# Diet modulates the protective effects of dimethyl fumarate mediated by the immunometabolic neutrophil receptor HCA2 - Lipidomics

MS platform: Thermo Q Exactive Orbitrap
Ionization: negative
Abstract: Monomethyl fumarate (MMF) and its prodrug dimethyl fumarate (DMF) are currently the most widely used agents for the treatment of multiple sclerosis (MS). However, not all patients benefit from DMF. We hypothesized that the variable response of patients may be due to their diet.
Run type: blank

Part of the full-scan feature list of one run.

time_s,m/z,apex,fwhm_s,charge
1241,935.799,2.6e4,46,-
1241,1028.785,2.5e4,28,-
1241,776.867,2.4e4,22,-
1241,480.954,2.4e4,37,-
1241,801.097,2.3e4,16,-
1241,611.862,2.2e4,18,-
1241,529.147,2.2e4,20,-
1241,578.953,2.2e4,125,-
1241,974.814,2.0e4,63,-
1241,759.061,2.0e4,35,-
1241,628.891,1.9e4,100,-
1241,444.891,1.9e4,18,-
1241,401.926,1.8e4,20,-
1244,752.906,8.1e4,73,-
1244,837.078,8.1e4,94,1
1244,769.090,8.0e4,82,1
1244,905.066,7.8e4,76,1
1244,701.102,7.6e4,107,1
1244,632.925,7.5e4,22,-
1244,568.840,7.1e4,13,-
1244,442.894,6.8e4,15,-
1244,595.860,6.0e4,15,-
1244,619.905,5.8e4,26,-
1244,562.899,5.1e4,19,-
1244,973.053,4.7e4,73,-
1244,663.848,4.4e4,26,-
1244,469.913,4.3e4,15,-
1244,398.951,4.3e4,15,-
1244,500.853,4.3e4,13,-
1244,570.837,4.1e4,16,-
1244,374.906,3.8e4,13,-
1244,519.150,3.7e4,19,-
1244,916.855,3.7e4,53,-
1244,453.926,3.6e4,16,-
1244,895.036,3.6e4,17,-
1244,1214.805,3.6e4,43,-
1244,265.148,3.5e4,33,-
1244,496.949,3.5e4,19,-
1244,593.589,3.4e4,56,-
1244,844.854,3.4e4,15,-
1244,351.135,3.3e4,16,-
1244,607.605,3.2e4,54,1
1244,851.093,3.2e4,88,-
1244,620.858,3.2e4,16,-
1244,966.817,3.1e4,27,-
1244,756.833,3.1e4,24,-
1244,688.845,3.1e4,13,-
1244,824.821,3.1e4,72,-
1244,315.041,3.1e4,16,-
1244,774.803,3.0e4,76,-
1244,456.910,2.9e4,13,-
1244,827.164,2.9e4,9,-
1244,558.888,2.8e4,16,-
1244,527.873,2.8e4,72,-
1244,309.174,2.8e4,131,-
1244,783.105,2.8e4,58,-
1244,919.080,2.8e4,31,-
1244,609.341,2.7e4,11,-
1244,494.911,2.7e4,16,-
1244,718.831,2.7e4,20,-
1244,623.085,2.6e4,19,-
1244,536.884,2.5e4,18,-
1244,827.049,2.5e4,79,-
1244,483.929,2.4e4,16,-
1244,543.874,2.3e4,11,-
1244,881.829,2.2e4,44,-
1244,745.851,2.1e4,30,-
1244,719.860,2.1e4,38,-
1244,555.098,2.0e4,67,-
1244,1163.805,2.0e4,31,-
1244,502.850,1.9e4,79,-
1244,1272.761,1.9e4,179,-
1244,552.870,1.9e4,14,-
1244,664.885,1.9e4,32,-
1244,855.071,1.8e4,79,-
1244,597.857,1.8e4,37,-
1245,932.825,8.1e4,90,1
1245,888.881,7.9e4,20,-
1245,1132.801,7.7e4,53,-
1245,1000.812,7.6e4,64,-
1245,636.829,7.5e4,15,-
1245,809.852,7.1e4,112,1
1245,766.862,7.0e4,74,1
1245,820.894,6.8e4,92,-
1245,834.850,6.7e4,28,1
1245,1054.783,6.5e4,79,-
1245,704.818,5.9e4,35,-
1245,780.878,5.7e4,51,-
1245,848.865,5.6e4,17,-
1245,877.840,5.5e4,90,1
1245,1146.816,5.5e4,37,-
1245,712.890,5.5e4,23,-
1245,700.913,5.2e4,69,1
1245,311.202,5.0e4,289,1
1245,1068.799,5.0e4,45,1
1245,755.881,4.8e4,50,-
1245,840.792,4.8e4,23,-
1245,1024.857,4.7e4,17,-
1245,823.868,4.6e4,41,-
1245,638.826,4.5e4,15,-
1245,731.836,4.4e4,43,-
1245,706.814,4.4e4,16,-
1245,970.826,4.3e4,38,1
1245,772.806,4.0e4,86,-
1245,891.857,4.0e4,24,-
1245,714.928,3.9e4,35,-
1245,1122.770,3.9e4,101,-
1245,782.915,3.7e4,121,-
1245,768.901,3.7e4,87,-
1245,594.882,3.7e4,17,-
1245,1081.802,3.5e4,17,-
1245,798.847,3.5e4,47,-
1245,1204.775,3.3e4,56,-
1245,1002.813,3.2e4,17,-
1245,740.849,3.2e4,23,-
1245,850.904,3.1e4,89,-
1245,306.919,3.0e4,15,-
1245,976.767,3.0e4,77,-
1245,799.823,2.8e4,89,-
1245,786.819,2.7e4,16,-
1245,842.790,2.7e4,35,-
1245,1092.845,2.6e4,64,-
1245,963.025,2.5e4,76,-
1245,333.938,2.4e4,15,-
1245,650.844,2.4e4,15,-
1245,972.864,2.4e4,33,-
1245,854.807,2.3e4,72,-
1245,685.866,2.3e4,11,-
1245,867.811,2.3e4,96,-
1245,1052.829,2.2e4,47,-
1245,990.784,2.2e4,101,-
1245,1124.770,2.2e4,33,-
1245,1003.787,2.2e4,91,-
1245,616.846,2.1e4,13,-
1245,665.845,2.1e4,17,-
1245,838.838,2.0e4,54,-
1245,1365.977,1.9e4,174,-
1245,467.447,1.9e4,150,-
1245,820.811,1.9e4,22,-
1245,554.907,1.9e4,14,-
1245,813.840,1.7e4,75,-
1248,902.839,5.6e4,32,-
1248,956.871,5.3e4,28,-
1248,945.828,4.5e4,38,1
1248,1013.815,4.3e4,72,1
1248,830.840,3.7e4,61,-
1248,1200.788,3.7e4,111,-
1248,1136.787,3.4e4,96,1
1248,908.780,3.4e4,23,-
1248,826.858,3.2e4,89,-
1248,836.889,3.2e4,89,1
1248,1190.758,2.9e4,35,-
1248,690.884,2.9e4,70,-
1248,960.799,2.8e4,17,-
1248,906.824,2.8e4,20,-
1248,758.870,2.7e4,129,-
1248,1041.040,2.6e4,106,-
1248,1056.779,2.6e4,19,-
1248,987.069,2.5e4,20,-
1248,1038.816,2.4e4,75,-
1248,1258.745,2.3e4,99,-
1248,984.842,2.1e4,78,-
1248,912.844,2.0e4,141,-
1248,986.879,1.9e4,87,-
1248,1055.057,1.9e4,69,-
1248,799.869,1.8e4,27,-
1251,918.892,2.8e4,27,-
1251,731.883,2.5e4,61,-
1251,876.830,2.3e4,47,-
1251,794.761,2.3e4,11,-
1251,976.849,2.3e4,20,-
1251,894.846,2.3e4,143,-
1251,924.794,1.9e4,20,-
1251,1032.814,1.8e4,24,-
1259,808.779,4.1e4,8,1
1259,621.621,4.0e4,44,1
1260,840.874,2.2e4,104,-
1265,635.636,2.8e4,54,-
1265,908.862,1.9e4,103,-
1274,527.448,5.9e4,8,1
1274,732.461,5.5e4,26,1
1274,1015.836,4.3e4,11,1
1274,649.652,4.0e4,55,1
1274,743.493,2.8e4,24,-
1274,1155.932,2.6e4,38,1
1274,1127.901,1.8e4,49,-
1275,1239.024,4.2e4,46,1
1275,964.826,1.7e4,13,-
1276,1182.961,4.4e4,20,1
1276,1192.989,3.6e4,42,1
1276,1210.993,3.6e4,42,1
1276,1268.059,3.2e4,40,-
1276,1333.145,2.2e4,23,-
1278,760.492,5.7e4,28,-
1278,676.398,5.5e4,35,1
1278,1249.050,4.2e4,35,1
1278,770.521,3.9e4,31,1
1278,1221.019,3.8e4,49,1
1278,1277.082,3.3e4,51,1
1278,1306.116,2.9e4,42,1
1278,1164.959,2.4e4,50,1
1278,722.432,2.3e4,55,1
1278,1213.995,1.9e4,21,-
1279,943.780,3.8e4,9,1
1279,1149.790,1.9e4,137,1
1279,1137.928,1.9e4,44,-
1282,1340.746,1.7e4,26,-
1285,1269.057,3.4e4,48,-
1285,1212.995,3.3e4,37,-
1285,1305.114,3.2e4,55,-
1285,1296.091,3.1e4,40,-
1285,1353.149,1.9e4,25,-
1286,1084.989,1.8e4,7,-
1288,761.495,3.9e4,31,-
1288,789.527,3.0e4,18,1
1288,663.668,3.0e4,54,1
1288,1324.122,2.3e4,40,1
1288,1126.897,2.0e4,49,-
1288,1194.998,2.0e4,44,-
1288,668.367,2.0e4,27,-
1288,1390.212,1.9e4,33,-
1288,799.555,1.8e4,26,-
1294,999.843,8.0e4,9,1
1294,1056.899,2.6e4,13,-
1295,1067.867,4.4e4,6,1
1301,677.683,3.6e4,60,-
1301,1113.017,2.6e4,10,1
1302,1017.803,1.8e4,62,-
1303,560.904,2.9e4,110,-
1303,745.852,1.8e4,26,-
1305,945.829,3.7e4,37,-
1307,788.523,5.9e4,8,-
1307,666.368,4.7e4,8,-
1307,816.554,4.0e4,8,-
1307,798.551,4.0e4,8,-
1307,733.463,2.9e4,10,-
1307,778.494,2.9e4,10,-
1307,780.491,2.1e4,18,-
1308,444.891,2.0e4,11,-
1309,691.699,3.1e4,44,1
1309,775.793,1.8e4,44,1
1312,705.714,3.9e4,32,1
1312,719.730,2.4e4,47,-
1312,1265.983,1.9e4,181,-
1312,747.761,1.9e4,40,1
1313,733.746,2.6e4,38,1
1313,761.777,2.0e4,45,-
1313,495.479,1.8e4,81,-
1317,393.172,3.6e4,19,-
1317,294.179,2.7e4,38,-
1318,548.942,7.5e4,19,-
1318,701.102,7.4e4,509,-
1318,630.887,6.6e4,159,-
1318,512.879,6.6e4,137,-
1318,524.898,6.1e4,201,-
1318,568.841,5.4e4,14,-
1318,442.895,5.0e4,44,-
1318,551.917,4.4e4,101,-
1318,297.153,3.7e4,137,-
1318,409.311,3.2e4,32,-
1318,570.838,2.8e4,20,-
1318,374.907,2.7e4,14,-
1318,555.097,2.6e4,13,-
1318,502.850,2.5e4,11,-
1318,715.118,2.4e4,54,-
1318,691.073,2.2e4,28,-
1318,822.503,2.1e4,127,-
1318,759.061,1.9e4,65,-
1318,483.929,1.9e4,26,-
1318,435.894,1.9e4,19,-
1318,827.165,1.8e4,16,-
1320,1122.768,7.9e4,14,-
1320,766.861,7.7e4,47,-
1320,698.874,7.7e4,116,-
1320,905.065,7.5e4,231,-
1320,920.805,6.4e4,224,-
1320,902.838,6.3e4,17,-
1320,700.913,6.1e4,18,-
1320,772.805,5.9e4,20,-
1320,704.818,5.7e4,35,-
1320,834.849,5.6e4,159,-
1320,619.904,5.4e4,209,-
1320,1014.824,5.3e4,11,-
1320,840.792,5.3e4,22,-
1320,946.839,5.1e4,9,-
1320,768.900,5.1e4,63,-
1320,687.892,5.1e4,302,-
1320,908.780,5.0e4,20,-
1320,636.830,5.0e4,49,-
1320,632.925,4.9e4,93,-
1320,823.869,4.8e4,37,-
1320,1038.814,4.6e4,13,-
1320,595.860,4.4e4,30,-
1320,918.891,4.3e4,32,-
1320,731.835,4.3e4,11,-
1320,1027.833,4.3e4,19,-
1320,638.826,4.3e4,11,-
1320,798.846,4.1e4,156,-
1320,564.937,4.1e4,158,-
1320,970.826,4.0e4,25,1
1320,706.814,3.9e4,20,-
1320,662.871,3.9e4,241,-
1320,892.809,3.8e4,14,-
1320,910.778,3.8e4,24,-
1320,663.848,3.8e4,46,-
1320,851.093,3.8e4,245,-
1320,836.888,3.7e4,31,-
1320,469.913,3.7e4,198,-
1320,916.854,3.6e4,42,-
1320,976.767,3.4e4,38,-
1320,867.810,3.3e4,20,-
1320,854.807,3.3e4,24,-
1320,919.081,3.1e4,24,-
1320,1106.801,3.1e4,14,-
1320,527.872,3.1e4,23,-
1320,895.037,3.0e4,30,-
1320,644.903,3.0e4,134,-
1320,824.821,2.9e4,14,-
1320,827.049,2.8e4,110,-
1320,963.024,2.7e4,13,-
1320,718.832,2.7e4,37,-
1320,694.864,2.7e4,8,-
1320,830.841,2.6e4,27,-
1320,935.799,2.6e4,89,-
1320,1044.754,2.6e4,49,-
1320,904.876,2.5e4,102,-
1320,500.853,2.5e4,42,-
1320,756.835,2.4e4,50,-
1320,786.819,2.4e4,87,-
1320,770.093,2.4e4,122,-
1320,1137.788,2.3e4,20,-
1320,898.830,2.3e4,70,-
1320,456.910,2.2e4,13,-
1320,526.895,2.2e4,85,-
1320,906.827,2.1e4,27,-
1320,1150.800,2.1e4,13,-
1320,937.074,2.0e4,24,-
1320,688.846,2.0e4,26,-
1320,1003.787,1.9e4,34,-
1320,647.130,1.8e4,59,-
1320,650.845,1.8e4,28,-
1320,438.098,1.8e4,18,-
1320,1353.755,1.7e4,10,-
1320,665.123,1.7e4,20,-
1322,877.839,6.9e4,367,-
1322,973.054,5.5e4,34,-
1322,866.836,4.5e4,26,-
1322,826.584,4.3e4,17,-
1322,1041.041,4.1e4,16,-
1322,1002.811,3.5e4,17,-
1322,799.823,3.5e4,35,-
1322,687.429,3.4e4,12,-
1322,986.879,2.8e4,176,-
1322,949.812,2.6e4,13,-
1322,1055.055,2.6e4,10,-
1322,750.463,2.5e4,12,-
1322,1042.803,2.5e4,38,-
1322,1034.806,2.4e4,31,-
1322,1120.816,2.3e4,24,-
1322,817.557,2.3e4,28,-
1322,990.782,2.2e4,24,-
1322,748.840,2.2e4,27,-
1322,978.764,2.1e4,54,-
1322,1040.849,2.1e4,17,-
1322,722.431,2.1e4,24,-
1322,965.823,2.1e4,21,-
1322,1017.805,2.0e4,46,-
1322,1046.752,2.0e4,42,-
1322,813.840,2.0e4,26,-
1322,1408.734,2.0e4,28,-
1322,1079.828,1.9e4,21,-
1322,762.853,1.8e4,34,-
1323,960.800,2.3e4,70,-
1325,974.815,2.2e4,17,-
1325,1058.772,1.8e4,19,-
1325,1285.763,1.8e4,23,-
1326,816.554,4.7e4,21,-
1326,1239.021,2.7e4,60,-
1326,827.587,2.0e4,21,-
1326,740.851,2.0e4,21,-
1326,734.459,1.8e4,24,-
1328,1295.084,3.1e4,71,-
1328,1352.149,2.2e4,79,1
1328,1436.245,2.2e4,40,-
1329,855.836,2.1e4,18,-
1331,1241.023,1.9e4,35,-
1332,1323.116,2.7e4,71,-
1332,1325.116,2.2e4,18,-
1332,1212.996,1.9e4,21,-
1333,1218.785,2.1e4,32,-
1336,822.503,1.9e4,24,-
1338,1445.268,2.2e4,14,-
1338,1407.210,2.2e4,21,-
1338,821.844,2.0e4,6,-
1339,844.586,3.3e4,42,1
1339,1296.087,2.9e4,73,1
1339,694.400,2.4e4,49,-
1339,1221.020,2.3e4,20,-
1339,1269.054,2.2e4,31,-
1339,1381.180,2.1e4,16,-
